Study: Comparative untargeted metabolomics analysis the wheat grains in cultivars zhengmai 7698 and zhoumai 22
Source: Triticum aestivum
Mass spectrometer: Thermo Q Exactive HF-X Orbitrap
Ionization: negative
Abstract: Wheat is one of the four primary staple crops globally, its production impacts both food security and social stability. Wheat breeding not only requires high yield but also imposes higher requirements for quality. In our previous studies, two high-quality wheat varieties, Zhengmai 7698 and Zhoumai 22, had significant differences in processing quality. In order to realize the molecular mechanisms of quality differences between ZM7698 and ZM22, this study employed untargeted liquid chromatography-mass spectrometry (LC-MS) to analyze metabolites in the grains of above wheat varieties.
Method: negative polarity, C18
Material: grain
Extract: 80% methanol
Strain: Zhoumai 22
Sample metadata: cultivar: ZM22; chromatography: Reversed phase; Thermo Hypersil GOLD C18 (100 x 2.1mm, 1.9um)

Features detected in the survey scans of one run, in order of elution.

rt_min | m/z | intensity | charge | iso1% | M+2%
6.54 | 545.005 | 1.5e6 | - | - | -
6.55 | 423.287 | 9.2e6 | 1 | 22 | -
6.55 | 209.129 | 2.2e6 | - | - | -
6.55 | 373.307 | 2.1e6 | - | - | -
6.55 | 388.986 | 1.9e6 | - | - | -
6.55 | 173.118 | 1.9e6 | - | - | -
6.55 | 293.212 | 1.9e6 | - | - | -
6.55 | 515.185 | 1.3e6 | - | - | -
6.56 | 330.982 | 2.8e6 | - | - | -
6.56 | 394.976 | 2.7e6 | - | - | -
6.56 | 417.228 | 1.8e6 | - | - | -
6.56 | 237.149 | 1.8e6 | - | - | -
6.56 | 649.380 | 1.6e6 | - | - | -
6.57 | 377.281 | 3.6e6 | - | - | -
6.58 | 505.339 | 2.2e6 | - | - | -
6.58 | 373.045 | 1.4e6 | - | - | -
6.59 | 361.286 | 8.7e6 | 1 | 23 | -
6.59 | 514.285 | 7.4e6 | 1 | 35 | -
6.59 | 289.181 | 5.2e6 | - | - | -
6.59 | 331.153 | 3.6e6 | - | - | -
6.59 | 353.233 | 2.0e6 | - | - | -
6.59 | 582.272 | 1.3e6 | - | - | -
6.60 | 425.303 | 2.3e6 | - | - | -
6.61 | 381.226 | 5.1e6 | 1 | 24 | -
6.61 | 268.192 | 2.9e6 | - | - | -
6.61 | 255.079 | 2.2e6 | - | - | -
6.62 | 331.189 | 4.7e6 | - | - | -
6.62 | 513.170 | 3.0e6 | - | - | -
6.62 | 487.237 | 2.2e6 | - | - | -
6.63 | 347.184 | 6.9e6 | 1 | 19 | -
6.63 | 445.182 | 4.9e6 | 1 | 23 | -
6.63 | 209.118 | 4.4e6 | - | - | -
6.63 | 291.197 | 2.9e6 | - | - | -
6.63 | 581.157 | 1.8e6 | - | - | -
6.63 | 559.000 | 1.3e6 | - | - | -
6.64 | 236.105 | 8.6e6 | - | - | -
6.64 | 361.163 | 6.1e6 | - | - | -
6.64 | 221.154 | 5.9e6 | - | - | -
6.64 | 220.147 | 3.3e6 | - | - | -
6.64 | 185.118 | 2.1e6 | - | - | -
